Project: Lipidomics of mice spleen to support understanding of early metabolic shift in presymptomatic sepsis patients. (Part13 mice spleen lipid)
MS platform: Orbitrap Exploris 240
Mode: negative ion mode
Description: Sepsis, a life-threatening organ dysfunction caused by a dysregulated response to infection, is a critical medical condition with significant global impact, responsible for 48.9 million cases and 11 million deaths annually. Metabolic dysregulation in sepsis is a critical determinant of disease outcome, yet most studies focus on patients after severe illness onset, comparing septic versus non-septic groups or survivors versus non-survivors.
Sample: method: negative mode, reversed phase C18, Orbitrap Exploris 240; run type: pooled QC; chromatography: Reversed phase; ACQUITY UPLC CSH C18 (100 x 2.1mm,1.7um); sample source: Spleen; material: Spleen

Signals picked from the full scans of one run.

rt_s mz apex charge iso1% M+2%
630 1026.109 1.9e6 1 91 57
630 1026.145 1.8e6 - - -
630 803.196 1.4e6 1 49 52
630 964.484 1.1e6 - - -
630 1059.231 1.1e6 - - -
630 203.074 8.9e5 - - -
630 902.513 7.3e5 1 59 -
630 1145.199 5.1e5 - - -
630 226.025 4.2e5 - - -
630 1129.115 3.7e5 - - -
630 886.483 3.4e5 - - -
630 256.809 3.2e5 - - -
631 1137.247 7.4e5 - - -
631 1146.198 7.3e5 - - -
631 743.542 6.8e5 - - -
631 824.497 4.7e5 - - -
631 1168.120 4.2e5 1 77 -
631 1153.130 3.5e5 1 108 105
631 878.216 2.9e5 - - -
632 951.143 9.1e5 1 95 -
632 729.177 8.2e5 - - -
632 1164.122 6.4e5 - - -
632 951.232 6.4e5 - - -
632 730.178 6.2e5 - - -
632 1080.178 5.3e5 - - -
632 953.231 5.0e5 - - -
632 879.213 3.2e5 - - -
633 935.110 3.5e5 - - -
634 742.539 1.3e6 - - -
634 598.100 8.8e5 1 50 -
634 1140.239 4.5e5 - - -
634 851.513 3.1e5 - - -
634 1072.159 3.9e5 - - -
635 641.107 1.4e6 1 62 47
635 952.233 4.2e5 - - -
636 892.177 6.0e5 - - -
636 802.127 4.1e5 - - -
636 1090.125 3.4e5 - - -
636 981.226 2.8e5 1 85 -
637 1177.176 3.9e5 1 81 -
638 860.541 3.3e5 - - -
638 1114.141 3.1e6 1 99 -
638 792.553 2.5e6 1 50 15
638 1124.171 1.8e6 1 103 82
638 840.612 4.2e5 - - -
638 943.184 3.5e5 1 68 93
639 1143.083 4.7e5 1 86 -
639 1175.172 3.9e5 1 111 -
639 1011.201 2.2e6 1 97 96
639 876.145 1.9e6 - - -
639 877.136 1.7e6 1 77 62
639 803.105 1.5e6 1 74 69
640 1104.111 2.9e6 1 99 -
640 875.145 2.1e6 - - -
640 1082.178 2.9e5 1 68 41
642 1003.168 3.9e5 1 72 71
643 1128.177 5.7e5 1 70 35
643 1146.089 4.6e5 1 90 73
643 1001.171 3.2e5 1 87 -
643 1138.064 3.5e5 1 76 -
645 1140.079 3.3e5 - - -
651 765.584 1.0e6 - - -
653 764.581 2.1e6 - - -
653 891.176 8.1e5 1 90 -
653 801.126 5.8e5 - - -
653 986.049 3.2e5 1 92 -
653 743.139 1.7e6 1 72 56
653 988.046 4.3e5 1 66 56
655 977.152 5.1e5 1 82 73
655 802.127 4.9e5 1 78 47
655 996.077 3.3e5 1 93 102
655 810.527 4.4e5 1 49 17
656 1131.132 1.1e6 1 96 93
657 856.607 8.3e5 1 50 -
658 953.122 2.0e6 1 91 83
660 1071.167 3.2e6 1 100 96
661 1139.154 9.7e5 1 94 107
661 1063.137 6.7e5 1 74 53
661 1061.138 5.7e5 1 101 -
661 1162.054 3.4e5 1 64 47
661 1161.056 2.8e5 - - -
662 210.950 5.6e5 - - -
662 818.531 5.1e5 - - -
662 256.955 4.8e5 - - -
662 1143.157 3.8e5 1 47 -
662 842.529 3.0e5 1 52 -
662 493.242 2.8e5 - - -
662 880.501 3.0e5 1 52 23
663 1088.160 7.0e5 1 94 83
663 1113.139 2.9e5 - - -
664 1142.155 5.9e5 - - -
666 983.205 7.6e5 1 91 91
667 858.581 3.3e5 - - -
669 1187.135 5.5e5 1 103 99
669 937.110 3.9e5 1 57 -
669 936.112 3.7e5 - - -
670 935.111 3.9e5 - - -
673 1198.030 1.0e6 1 81 67
673 1196.031 6.5e5 1 100 -
673 1206.061 5.3e5 1 87 106
673 1188.003 3.2e5 1 73 72
678 1071.168 2.0e6 1 92 93
679 776.557 9.3e5 1 50 -
683 977.153 2.4e6 - - -
683 978.018 7.8e5 - - -
683 789.144 3.5e5 1 77 54
685 978.154 1.9e6 1 87 47
685 861.184 9.2e5 1 82 66
685 815.178 8.2e5 1 78 63
685 979.018 5.5e5 1 93 -
685 976.019 5.2e5 - - -
685 748.135 2.9e5 - - -
686 949.159 5.6e5 1 81 79
687 986.048 3.1e6 1 83 -
687 249.978 1.6e6 - - -
687 1010.127 1.3e6 1 70 91
687 1020.157 1.2e6 - - -
687 235.926 1.0e6 - - -
687 239.949 6.9e5 - - -
687 352.853 6.6e5 - - -
687 1124.169 5.6e5 1 99 108
687 225.897 5.6e5 - - -
687 1080.142 5.5e5 1 89 90
687 977.020 4.1e5 - - -
687 1025.098 2.9e5 - - -
687 1004.102 2.8e5 1 87 -
691 752.560 6.1e5 1 50 14
693 840.612 4.6e5 1 53 -
693 207.837 4.1e5 - - -
693 205.840 3.7e5 - - -
695 893.155 4.7e5 - - -
700 1061.139 3.2e5 1 95 -
701 1139.154 4.7e5 1 98 104
701 700.528 1.2e6 1 42 -
701 1063.137 3.8e5 1 70 63
701 1152.026 3.1e5 1 75 71
703 206.973 2.7e6 - - -
703 249.978 1.4e6 - - -
703 235.926 1.0e6 - - -
703 239.949 6.0e5 - - -
703 1124.169 5.2e5 1 105 104
703 215.868 4.6e5 - - -
703 225.897 4.5e5 - - -
703 221.025 4.0e5 - - -
703 1162.055 3.3e5 1 78 -
703 1143.083 3.2e5 - - -
703 231.932 3.2e5 - - -
704 1131.131 3.3e5 1 99 103
704 956.121 3.3e5 - - -
705 953.121 7.0e5 - - -
705 792.554 6.2e5 1 56 -
707 768.554 1.2e6 1 46 13
707 778.575 3.6e5 1 45 11
707 1189.135 3.1e5 1 69 45
707 955.121 5.5e5 - - -
708 1198.029 6.1e5 1 71 57
708 1196.031 3.8e5 1 99 -
709 1028.160 2.4e6 1 59 27
709 1187.136 3.2e5 1 97 -
713 1071.168 5.5e5 1 92 93
713 221.842 4.2e5 - - -
714 1116.213 8.9e5 - - -
714 818.531 7.7e5 - - -
714 1229.204 6.4e5 1 101 -
714 1118.211 6.1e5 1 67 -
714 1162.218 5.9e5 1 95 64
714 1161.219 5.0e5 - - -
714 1151.189 3.2e5 1 114 -
714 1179.199 3.2e5 1 87 72
715 219.845 6.2e5 - - -
716 1117.211 9.5e5 - - -
716 1115.212 8.2e5 - - -
716 880.501 4.9e5 1 46 17
716 819.535 4.1e5 1 28 -
716 1120.214 3.2e5 - - -
716 948.489 3.1e5 1 47 22
716 949.164 2.9e5 1 88 82
717 882.622 4.4e5 - - -
717 817.157 3.9e5 1 64 -
717 1088.158 3.5e5 1 98 98
717 879.126 3.2e5 - - -
718 1171.217 3.6e5 1 96 97
718 1148.106 3.0e5 - - -
718 1058.225 9.6e5 1 83 55
718 1057.224 8.8e5 - - -
718 1094.201 3.9e5 - - -
718 1093.202 3.1e5 - - -
720 1146.100 2.9e5 - - -
721 803.628 9.2e5 1 50 16
721 829.643 3.3e5 - - -
722 1111.123 4.8e5 1 100 -
723 877.139 6.3e5 - - -
724 1101.174 4.6e5 1 66 38
724 1003.170 2.0e6 1 66 49
724 1028.186 1.9e6 1 90 85
724 1093.060 8.1e5 - - -
724 1113.133 3.1e5 - - -
724 1024.178 3.0e5 - - -
725 965.195 2.8e6 1 91 90
725 893.155 2.1e6 - - -
725 1079.188 2.0e6 1 92 92
725 1001.172 1.6e6 1 83 -
725 776.559 1.3e6 1 48 -
725 803.104 5.2e5 1 71 64
725 1099.171 4.0e5 1 101 -
725 878.134 4.0e5 - - -
726 894.156 1.9e6 1 80 -
726 1102.088 1.5e6 1 65 51
726 1127.169 1.4e6 1 100 93
726 1100.089 1.3e6 1 95 -
726 1138.064 1.2e6 1 68 62
726 875.145 9.4e5 1 77 -
726 1136.065 8.2e5 1 102 -
726 1090.060 6.7e5 1 102 -
726 1128.039 5.0e5 1 75 90
726 1131.172 4.6e5 1 42 -
726 1092.059 1.1e6 - - -
726 1094.058 6.5e5 1 67 39
726 1110.121 5.2e5 - - -
726 1126.035 2.9e5 1 105 -
728 806.591 2.1e6 1 47 15
730 954.122 5.7e5 - - -
732 1199.029 3.6e5 1 87 58
733 1198.028 4.5e5 - - -
734 1030.159 6.8e5 1 42 -
734 1164.216 5.6e5 - - -
734 1196.029 3.0e5 1 93 -
735 1179.204 3.5e5 - - -
737 1231.198 8.8e5 1 79 59
737 1161.218 7.8e5 1 102 -
737 1115.212 7.6e5 1 111 -
737 1153.187 6.5e5 1 71 55
737 1229.204 6.2e5 1 101 -
737 1242.076 6.0e5 1 89 67
737 1151.188 4.5e5 1 105 -
737 1165.215 3.5e5 1 48 26
737 1180.207 3.4e5 1 64 -
737 1250.106 3.0e5 1 110 -
737 1240.077 3.5e5 1 100 -
737 1234.185 3.4e5 1 71 38
747 1035.099 7.6e5 - - -
750 1040.090 4.0e5 - - -
750 1044.126 2.6e6 - - -
750 1048.123 1.8e6 1 61 -
750 1057.156 1.6e6 - - -
750 1038.093 1.0e6 - - -
750 1034.097 8.8e5 - - -
750 1066.187 8.1e5 - - -
750 726.544 5.9e5 1 51 18
751 855.659 3.0e6 1 53 16
751 833.610 8.9e5 1 32 10
751 963.270 7.1e5 1 78 62
751 1007.235 5.4e5 1 81 90
751 1131.132 4.6e5 1 98 104
751 1059.157 4.3e5 - - -
752 752.560 1.0e6 1 52 15
752 1140.155 5.0e5 - - -
752 1061.140 4.6e5 - - -
752 1106.137 3.8e5 - - -
752 1090.156 3.4e5 1 55 39
752 1141.147 6.2e5 - - -
752 1067.191 4.1e5 - - -
752 923.646 3.7e5 1 59 16
752 1096.108 2.8e5 - - -
753 1054.156 2.4e6 1 85 94
753 1045.127 2.1e6 - - -
753 832.607 1.8e6 - - -
753 1036.096 1.5e6 1 70 -
753 1058.155 1.1e6 - - -
753 1064.191 1.0e6 1 84 -
753 1039.093 6.1e5 - - -
753 1050.121 5.9e5 - - -
753 935.111 3.1e5 1 86 83
754 1105.139 3.1e5 - - -
755 1063.136 5.5e5 - - -
755 1062.135 4.2e5 - - -
760 1053.168 4.5e5 - - -
760 1052.172 4.0e5 - - -
760 1060.068 2.9e5 - - -
761 1110.117 1.9e6 - - -
761 1113.121 9.3e5 1 73 -
761 1062.067 4.8e5 1 72 59
761 1070.093 4.5e5 1 102 104
761 1051.175 3.7e5 - - -
761 1061.070 3.2e5 - - -
763 895.154 1.8e6 - - -
764 897.153 5.2e5 - - -
764 1024.178 5.5e5 - - -
765 1090.060 2.3e6 1 98 -
765 921.149 3.0e5 1 82 65
765 896.154 1.1e6 - - -
766 893.155 2.5e6 - - -
767 862.557 4.1e5 1 53 18
771 221.842 3.4e5 - - -
771 1095.212 2.9e5 - - -
771 1058.224 3.3e5 1 93 63
773 219.845 5.3e5 - - -
773 205.840 3.4e5 - - -
773 207.837 3.1e5 - - -
776 610.542 4.9e5 1 42 -
780 1100.089 3.1e6 1 101 -
781 1111.119 1.2e6 1 92 -
781 1128.172 3.0e5 - - -
781 1029.193 2.9e6 1 100 -
781 1037.195 4.7e5 - - -
781 1115.136 3.2e5 1 103 -
782 1057.092 7.2e5 1 69 42
782 1055.091 5.4e5 1 87 -
782 1024.178 4.1e5 - - -
782 1097.053 3.6e5 - - -
782 1156.020 3.0e5 - - -
782 1152.021 1.3e6 1 79 63
782 1127.171 3.5e5 - - -
782 881.140 3.2e5 1 42 -
782 1129.172 3.2e5 - - -
782 1136.066 3.1e5 - - -
783 1162.051 1.0e6 1 65 45
783 1150.021 8.9e5 1 100 -
783 1089.155 7.3e5 - - -
783 1138.065 5.3e5 1 57 -
783 858.622 3.9e5 1 50 -
783 1067.135 3.4e5 - - -
784 1006.168 1.0e6 - - -
784 1038.195 4.5e5 1 91 50
784 718.538 2.8e5 1 45 -
784 1063.137 2.3e6 1 75 59
784 1142.147 1.8e6 1 70 39
784 1061.139 1.7e6 1 104 -
784 1090.154 9.4e5 1 54 -
784 1160.053 6.8e5 1 111 -
784 1242.075 3.3e5 1 104 -
785 1139.153 2.1e6 - - -
785 1250.106 3.5e5 1 110 -
786 1252.105 5.0e5 1 83 66
786 1232.194 9.8e5 1 62 49
786 1151.187 7.0e5 1 112 -
786 1181.205 4.1e5 1 81 -
786 1097.209 3.9e5 - - -
786 1351.129 3.6e5 1 77 70
787 1229.204 6.7e5 - - -
787 1193.098 5.9e5 - - -
787 311.169 5.3e5 - - -
787 917.185 3.4e5 - - -
787 1100.195 3.2e5 - - -
787 939.109 3.1e5 - - -
788 1290.172 6.2e5 1 109 -
788 1214.156 6.0e5 - - -
788 325.184 6.0e5 1 20 -
788 1218.140 4.2e5 1 72 -
788 1293.167 4.1e5 1 89 -
788 1211.156 4.0e5 - - -
788 639.127 3.6e5 - - -
788 1180.126 2.2e6 1 94 83
788 1190.157 1.9e6 - - -
788 1235.144 1.7e6 - - -
788 1188.158 1.3e6 1 113 -
788 683.172 1.2e6 - - -
788 1212.159 5.9e5 - - -
788 685.171 5.6e5 - - -
788 1191.096 4.2e5 - - -
789 1236.145 2.1e6 1 97 97
789 1173.235 2.0e6 - - -
789 776.560 9.5e5 - - -
790 1147.093 1.4e6 1 92 -
790 1078.166 7.3e5 - - -
790 203.074 2.3e6 - - -
790 878.215 1.7e6 - - -
790 800.625 1.2e6 2 51 -
790 1145.093 1.1e6 - - -
790 275.073 9.8e5 - - -
790 1044.178 9.6e5 1 86 -
790 1043.182 8.6e5 - - -
790 729.177 7.0e5 - - -
791 299.044 2.0e6 - - -
791 877.214 1.8e6 - - -
791 879.215 1.7e6 1 46 -
791 1133.249 1.6e6 1 92 61
791 274.822 1.1e6 - - -
791 201.071 1.0e6 - - -
791 275.322 9.5e5 - - -
791 227.492 8.9e5 - - -
791 863.073 7.2e5 - - -
791 275.314 7.2e5 - - -
791 275.064 6.6e5 - - -
792 803.195 2.2e6 1 71 48
792 1164.216 1.9e6 - - -
792 1098.202 1.5e6 - - -
792 1196.163 7.6e5 - - -
792 1149.092 6.9e5 - - -
792 288.937 6.3e5 - - -
792 227.496 6.1e5 - - -
792 953.122 3.1e6 1 96 92
792 981.117 1.9e6 1 73 96
792 922.151 1.3e6 1 84 -
792 812.541 1.3e6 - - -
793 1172.236 3.0e6 - - -
793 935.111 3.0e6 - - -
793 921.150 1.2e6 - - -
793 1198.185 1.0e6 1 112 97
794 1225.183 1.6e6 1 48 -
